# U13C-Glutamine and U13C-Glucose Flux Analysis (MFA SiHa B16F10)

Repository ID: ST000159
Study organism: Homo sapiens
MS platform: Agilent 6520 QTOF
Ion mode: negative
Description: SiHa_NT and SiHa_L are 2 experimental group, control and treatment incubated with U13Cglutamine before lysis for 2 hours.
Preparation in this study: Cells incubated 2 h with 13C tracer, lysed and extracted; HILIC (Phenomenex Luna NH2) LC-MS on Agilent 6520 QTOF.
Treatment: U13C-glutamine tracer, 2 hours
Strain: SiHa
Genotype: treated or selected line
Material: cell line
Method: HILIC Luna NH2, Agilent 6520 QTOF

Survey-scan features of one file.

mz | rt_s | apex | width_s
218.976 | 787 | 9.6e2 | 56
280.965 | 788 | 2.0e3 | 9
265.145 | 788 | 1.4e3 | 8
254.906 | 788 | 1.2e3 | 33
138.944 | 789 | 2.5e3 | 57
164.969 | 789 | 2.3e3 | 29
162.960 | 789 | 1.6e3 | 44
441.131 | 789 | 1.6e3 | 37
233.047 | 789 | 1.3e3 | 19
253.021 | 789 | 1.2e3 | 28
440.866 | 790 | 2.1e3 | 11
358.889 | 790 | 1.1e3 | 13
230.927 | 791 | 2.4e3 | 33
222.929 | 791 | 1.6e3 | 41
215.034 | 791 | 1.6e3 | 34
158.951 | 791 | 1.1e3 | 27
222.925 | 792 | 1.7e3 | 24
328.890 | 792 | 1.4e3 | 17
336.908 | 792 | 1.2e3 | 9
235.179 | 792 | 1.0e3 | 21
180.954 | 793 | 1.6e3 | 16
285.095 | 793 | 1.6e3 | 11
178.982 | 793 | 1.2e3 | 18
216.921 | 795 | 1.1e3 | 48
124.963 | 796 | 1.4e3 | 26
288.897 | 796 | 9.5e2 | 41
285.100 | 797 | 1.4e3 | 26
204.913 | 797 | 1.1e3 | 17
405.931 | 798 | 1.6e3 | 8
289.066 | 799 | 1.4e3 | 21
471.903 | 800 | 1.3e3 | 12
216.922 | 800 | 9.3e2 | 12
384.978 | 801 | 1.9e3 | 4
208.067 | 801 | 1.2e3 | 8
365.942 | 802 | 2.3e3 | 14
299.969 | 803 | 2.4e3 | 15
233.058 | 803 | 1.5e3 | 5
369.956 | 803 | 1.5e3 | 10
303.983 | 803 | 1.3e3 | 14
424.966 | 804 | 1.4e3 | 15
419.948 | 804 | 1.1e3 | 14
440.986 | 804 | 1.1e3 | 12
336.964 | 804 | 9.6e2 | 9
130.088 | 804 | 9.4e2 | 64
263.991 | 805 | 2.8e3 | 19
276.001 | 805 | 1.9e3 | 19
271.982 | 805 | 1.6e3 | 19
293.964 | 805 | 1.0e3 | 14
341.986 | 805 | 1.0e3 | 15
983.001 | 806 | 1.7e3 | 47
691.975 | 806 | 1.1e3 | 11
331.014 | 807 | 2.6e3 | 15
240.029 | 807 | 2.5e3 | 21
450.992 | 807 | 1.2e3 | 19
389.038 | 807 | 1.1e3 | 14
327.981 | 807 | 9.9e2 | 15
198.018 | 808 | 2.2e3 | 24
233.063 | 808 | 2.1e3 | 7
339.044 | 808 | 1.6e3 | 6
218.045 | 808 | 1.2e3 | 9
368.990 | 808 | 1.1e3 | 26
375.022 | 808 | 1.0e3 | 21
390.038 | 809 | 2.0e3 | 19
394.052 | 809 | 1.0e3 | 20
527.051 | 809 | 9.9e2 | 5
157.022 | 810 | 2.6e3 | 23
290.059 | 810 | 1.8e3 | 22
456.010 | 810 | 1.3e3 | 20
136.149 | 810 | 1.2e3 | 10
288.052 | 810 | 1.1e3 | 13
194.942 | 811 | 1.7e3 | 7
295.076 | 812 | 2.7e3 | 11
156.019 | 812 | 2.6e3 | 24
88.042 | 812 | 2.4e3 | 18
504.063 | 812 | 1.3e3 | 11
74.025 | 812 | 1.2e3 | 12
294.072 | 812 | 1.2e3 | 7
526.042 | 812 | 1.1e3 | 8
324.105 | 812 | 9.9e2 | 9
508.068 | 812 | 9.8e2 | 10
326.060 | 813 | 2.3e3 | 17
289.061 | 813 | 2.3e3 | 12
348.040 | 813 | 2.1e3 | 14
214.035 | 813 | 1.9e3 | 21
352.052 | 813 | 1.8e3 | 22
505.065 | 813 | 1.6e3 | 16
91.052 | 813 | 1.5e3 | 19
312.042 | 813 | 1.0e3 | 15
465.121 | 813 | 9.8e2 | 7
518.075 | 813 | 9.7e2 | 19
309.033 | 814 | 2.5e3 | 18
330.071 | 814 | 2.4e3 | 19
509.078 | 814 | 1.6e3 | 18
519.082 | 815 | 3.1e3 | 19
114.021 | 815 | 1.6e3 | 20
254.963 | 815 | 1.5e3 | 6
502.109 | 815 | 1.3e3 | 7
500.044 | 815 | 1.3e3 | 11
71.015 | 815 | 1.1e3 | 22
544.074 | 815 | 1.1e3 | 14
118.033 | 816 | 1.4e3 | 20
353.054 | 816 | 1.1e3 | 16
541.070 | 817 | 2.2e3 | 8
545.076 | 817 | 1.7e3 | 19
331.069 | 817 | 1.4e3 | 8
514.065 | 817 | 1.4e3 | 21
710.095 | 817 | 1.1e3 | 14
518.081 | 817 | 1.1e3 | 16
517.076 | 817 | 9.7e2 | 17
250.032 | 818 | 3.1e3 | 18
307.085 | 818 | 2.5e3 | 19
524.096 | 818 | 2.1e3 | 20
528.096 | 818 | 1.7e3 | 19
501.112 | 818 | 1.3e3 | 10
522.086 | 818 | 1.3e3 | 16
366.065 | 819 | 1.7e3 | 20
497.098 | 819 | 1.7e3 | 15
546.081 | 819 | 1.3e3 | 21
502.114 | 819 | 1.2e3 | 9
715.114 | 819 | 1.1e3 | 15
531.080 | 819 | 1.0e3 | 15
543.127 | 820 | 2.1e3 | 13
565.113 | 820 | 1.3e3 | 16
341.996 | 820 | 1.3e3 | 5
210.019 | 820 | 1.1e3 | 19
228.049 | 821 | 2.3e3 | 24
523.095 | 821 | 2.1e3 | 16
102.057 | 821 | 1.7e3 | 19
541.115 | 821 | 1.6e3 | 5
365.065 | 822 | 2.1e3 | 18
130.042 | 822 | 1.4e3 | 21
380.033 | 822 | 1.1e3 | 18
362.056 | 823 | 3.0e3 | 22
555.078 | 823 | 2.5e3 | 17
172.042 | 823 | 2.1e3 | 10
536.101 | 823 | 1.9e3 | 8
153.068 | 823 | 1.9e3 | 21
106.070 | 823 | 1.8e3 | 22
209.023 | 823 | 1.6e3 | 24
363.062 | 823 | 1.6e3 | 19
285.097 | 823 | 1.2e3 | 18
724.111 | 823 | 1.1e3 | 17
211.074 | 823 | 1.1e3 | 44
550.074 | 823 | 1.0e3 | 17
560.094 | 824 | 3.1e3 | 17
322.103 | 824 | 2.8e3 | 20
170.034 | 824 | 2.5e3 | 29
291.015 | 824 | 2.3e3 | 8
341.078 | 824 | 1.8e3 | 13
384.974 | 824 | 1.8e3 | 10
751.111 | 824 | 1.2e3 | 13
157.121 | 824 | 1.1e3 | 4
341.127 | 824 | 1.1e3 | 11
358.052 | 824 | 9.3e2 | 17
404.053 | 825 | 3.2e3 | 24
169.031 | 825 | 3.1e3 | 30
319.093 | 825 | 2.0e3 | 13
729.128 | 825 | 1.5e3 | 17
558.088 | 825 | 1.5e3 | 16
734.143 | 825 | 1.2e3 | 14
880.021 | 826 | 2.8e3 | 7
409.071 | 826 | 1.8e3 | 28
319.144 | 826 | 1.2e3 | 15
534.096 | 826 | 1.2e3 | 12
997.013 | 826 | 1.0e3 | 25
285.998 | 827 | 2.0e3 | 35
277.006 | 827 | 1.9e3 | 31
211.028 | 827 | 1.5e3 | 11
465.013 | 828 | 1.0e3 | 23
193.056 | 828 | 1.0e3 | 15
211.030 | 829 | 1.7e3 | 32
399.037 | 829 | 1.3e3 | 21
313.985 | 830 | 2.8e3 | 30
379.956 | 830 | 2.2e3 | 21
475.043 | 830 | 1.2e3 | 29
210.021 | 830 | 1.0e3 | 13
600.087 | 830 | 9.3e2 | 19
470.026 | 831 | 1.8e3 | 32
510.019 | 831 | 1.2e3 | 18
131.079 | 831 | 1.1e3 | 15
384.975 | 832 | 2.3e3 | 13
227.101 | 832 | 1.6e3 | 29
189.016 | 832 | 1.0e3 | 17
319.001 | 833 | 3.1e3 | 27
424.966 | 833 | 1.1e3 | 22
318.148 | 834 | 1.0e3 | 40
836.153 | 834 | 9.9e2 | 20
831.136 | 835 | 9.6e2 | 17
419.947 | 836 | 1.2e3 | 13
233.051 | 839 | 2.1e3 | 7
158.951 | 839 | 1.1e3 | 21
334.895 | 840 | 2.7e3 | 34
285.101 | 840 | 1.4e3 | 12
728.044 | 840 | 1.2e3 | 17
251.062 | 840 | 1.0e3 | 12
400.865 | 841 | 1.4e3 | 8
684.083 | 842 | 2.7e3 | 20
198.964 | 842 | 2.2e3 | 49
433.293 | 842 | 1.4e3 | 26
357.027 | 842 | 1.3e3 | 33
706.045 | 843 | 2.0e3 | 16
584.019 | 843 | 1.2e3 | 20
150.072 | 843 | 1.1e3 | 9
235.180 | 843 | 9.6e2 | 14
243.042 | 844 | 2.7e3 | 17
204.969 | 844 | 1.4e3 | 52
131.082 | 844 | 1.1e3 | 12
746.058 | 844 | 9.9e2 | 9
174.059 | 845 | 1.8e3 | 110
261.126 | 845 | 9.3e2 | 15
167.080 | 846 | 2.1e3 | 27
162.960 | 846 | 1.6e3 | 37
391.285 | 846 | 1.0e3 | 29
98.953 | 847 | 3.1e3 | 49
227.101 | 847 | 9.9e2 | 12
250.074 | 847 | 9.6e2 | 16
120.034 | 847 | 9.4e2 | 13
185.090 | 848 | 2.0e3 | 42
724.076 | 848 | 1.6e3 | 20
432.264 | 848 | 1.3e3 | 43
406.158 | 848 | 1.2e3 | 72
270.935 | 848 | 1.1e3 | 10
447.271 | 848 | 1.0e3 | 28
134.973 | 849 | 2.5e3 | 85
164.967 | 849 | 2.1e3 | 34
208.070 | 849 | 1.9e3 | 12
400.869 | 849 | 1.3e3 | 12
273.991 | 849 | 1.3e3 | 5
215.036 | 849 | 1.2e3 | 13
289.065 | 849 | 1.2e3 | 24
202.054 | 850 | 1.1e3 | 27
193.058 | 850 | 1.1e3 | 10
230.925 | 851 | 1.4e3 | 11
291.056 | 851 | 1.3e3 | 15
158.949 | 852 | 1.1e3 | 13
285.048 | 853 | 1.2e3 | 25
291.095 | 853 | 9.5e2 | 11
254.960 | 855 | 2.3e3 | 99
176.929 | 855 | 1.9e3 | 85
475.301 | 855 | 9.8e2 | 14
249.035 | 856 | 1.1e3 | 20
235.183 | 856 | 1.0e3 | 14
177.038 | 857 | 1.9e3 | 60
227.202 | 857 | 1.1e3 | 123
405.158 | 858 | 2.6e3 | 79
230.927 | 858 | 1.3e3 | 44
270.932 | 858 | 1.2e3 | 17
233.922 | 858 | 1.1e3 | 22
216.922 | 859 | 1.2e3 | 40
286.907 | 859 | 1.1e3 | 10
208.071 | 860 | 1.4e3 | 72
473.287 | 861 | 1.2e3 | 30
232.063 | 861 | 1.0e3 | 31
247.047 | 862 | 2.1e3 | 50
459.302 | 862 | 9.7e2 | 37
441.133 | 863 | 1.6e3 | 24
202.053 | 863 | 1.1e3 | 44
138.943 | 864 | 2.2e3 | 54
124.964 | 864 | 2.0e3 | 39
193.055 | 864 | 1.2e3 | 42
310.897 | 864 | 1.0e3 | 32
233.047 | 865 | 2.7e3 | 71
258.922 | 865 | 1.6e3 | 15
447.272 | 865 | 1.2e3 | 7
234.924 | 866 | 1.4e3 | 37
289.067 | 866 | 1.2e3 | 5
292.892 | 868 | 1.6e3 | 34
198.912 | 868 | 9.8e2 | 26
581.366 | 868 | 9.3e2 | 4
880.023 | 869 | 3.1e3 | 4
253.022 | 869 | 2.0e3 | 58
1033.987 | 869 | 1.1e3 | 8
1030.011 | 870 | 1.9e3 | 6
232.060 | 870 | 1.0e3 | 18
318.147 | 870 | 1.0e3 | 31
325.026 | 871 | 1.3e3 | 38
233.925 | 872 | 1.6e3 | 19
196.995 | 872 | 1.4e3 | 17
416.269 | 873 | 1.7e3 | 72
204.913 | 873 | 1.6e3 | 45
271.101 | 873 | 1.4e3 | 15
261.127 | 873 | 1.0e3 | 16
258.918 | 874 | 1.6e3 | 8
247.044 | 876 | 2.4e3 | 17
461.287 | 876 | 9.7e2 | 48
154.062 | 877 | 1.2e3 | 46
157.122 | 878 | 1.4e3 | 34
441.133 | 878 | 1.3e3 | 39
473.287 | 879 | 1.1e3 | 57
475.300 | 879 | 1.0e3 | 50
195.050 | 880 | 2.7e3 | 37
258.914 | 880 | 1.5e3 | 9
215.033 | 880 | 1.2e3 | 54
322.013 | 880 | 1.2e3 | 30
328.164 | 880 | 1.2e3 | 21
150.078 | 881 | 2.4e3 | 28
136.043 | 881 | 1.7e3 | 27
218.911 | 881 | 1.7e3 | 25
325.019 | 881 | 1.1e3 | 9
249.034 | 881 | 1.1e3 | 10
132.030 | 882 | 2.8e3 | 29
521.079 | 882 | 2.8e3 | 17
297.107 | 882 | 1.8e3 | 17
390.133 | 882 | 9.8e2 | 15
60.994 | 882 | 9.6e2 | 25
208.074 | 882 | 9.5e2 | 12
123.994 | 883 | 3.1e3 | 23
196.930 | 883 | 2.1e3 | 32
256.899 | 883 | 2.1e3 | 18
644.176 | 883 | 1.6e3 | 11
358.110 | 883 | 1.5e3 | 12
214.937 | 883 | 1.5e3 | 17
286.043 | 883 | 9.9e2 | 16
461.112 | 884 | 3.2e3 | 16
449.108 | 884 | 1.6e3 | 20
279.048 | 884 | 1.5e3 | 23
548.197 | 884 | 1.1e3 | 15
358.014 | 884 | 1.1e3 | 19
443.117 | 884 | 9.8e2 | 9
280.038 | 885 | 2.3e3 | 15
242.945 | 885 | 1.1e3 | 20
152.013 | 886 | 2.9e3 | 24
288.918 | 886 | 1.5e3 | 31
561.073 | 886 | 1.4e3 | 15
379.992 | 886 | 1.0e3 | 19
399.988 | 887 | 1.3e3 | 31
449.288 | 887 | 1.3e3 | 39
274.904 | 887 | 1.3e3 | 15
234.919 | 887 | 1.3e3 | 12
200.901 | 887 | 1.1e3 | 26
356.024 | 888 | 2.8e3 | 26
118.953 | 888 | 2.3e3 | 25
336.898 | 888 | 1.3e3 | 38
198.959 | 888 | 1.1e3 | 14
173.108 | 889 | 1.1e3 | 5
236.921 | 890 | 1.2e3 | 25
211.079 | 891 | 1.2e3 | 52
461.289 | 891 | 1.1e3 | 39
297.104 | 891 | 9.6e2 | 9
150.935 | 892 | 1.6e3 | 123
192.070 | 892 | 1.3e3 | 74
489.286 | 893 | 9.9e2 | 42
247.046 | 894 | 2.0e3 | 32
210.923 | 895 | 1.1e3 | 8
433.294 | 896 | 2.0e3 | 129
249.036 | 896 | 1.3e3 | 25
152.931 | 896 | 1.3e3 | 57
216.921 | 896 | 9.9e2 | 27
196.993 | 897 | 1.2e3 | 13
274.054 | 897 | 9.4e2 | 10
390.249 | 898 | 1.1e3 | 38
253.019 | 899 | 1.6e3 | 21
271.099 | 899 | 1.5e3 | 49
289.113 | 899 | 1.4e3 | 16
228.935 | 899 | 1.0e3 | 17
293.126 | 899 | 9.5e2 | 22
214.922 | 900 | 1.1e3 | 6
310.901 | 901 | 1.6e3 | 10
294.897 | 901 | 1.1e3 | 25
285.047 | 901 | 1.1e3 | 34
202.055 | 901 | 9.4e2 | 12
178.978 | 901 | 9.4e2 | 15
404.232 | 901 | 9.3e2 | 36
304.168 | 902 | 1.2e3 | 53
447.274 | 903 | 1.3e3 | 78
258.039 | 905 | 1.1e3 | 18
325.023 | 906 | 1.3e3 | 20
432.262 | 907 | 1.1e3 | 44
210.927 | 908 | 1.4e3 | 16
288.912 | 908 | 1.2e3 | 9
345.082 | 909 | 1.2e3 | 12
208.934 | 910 | 1.8e3 | 61
533.106 | 910 | 1.6e3 | 18
449.287 | 910 | 1.2e3 | 8
511.124 | 911 | 2.8e3 | 21
227.202 | 911 | 1.0e3 | 34
116.072 | 911 | 9.8e2 | 12
352.040 | 912 | 1.3e3 | 40
185.057 | 914 | 1.2e3 | 20
177.035 | 915 | 3.3e3 | 32
277.110 | 915 | 1.4e3 | 29
167.043 | 915 | 1.3e3 | 28
289.065 | 915 | 1.3e3 | 10
210.088 | 916 | 2.2e3 | 25
145.061 | 916 | 2.0e3 | 21
313.091 | 916 | 2.0e3 | 26
274.084 | 916 | 1.3e3 | 8
796.225 | 916 | 1.3e3 | 16
431.229 | 916 | 9.9e2 | 21
695.078 | 917 | 1.9e3 | 20
410.051 | 917 | 1.6e3 | 28
179.046 | 917 | 1.5e3 | 21
153.066 | 917 | 1.4e3 | 22
127.052 | 917 | 1.2e3 | 24
449.292 | 917 | 1.0e3 | 13
345.035 | 918 | 2.5e3 | 16
141.063 | 918 | 1.3e3 | 18
143.104 | 918 | 1.2e3 | 36
818.205 | 918 | 1.0e3 | 17
199.074 | 918 | 1.0e3 | 14
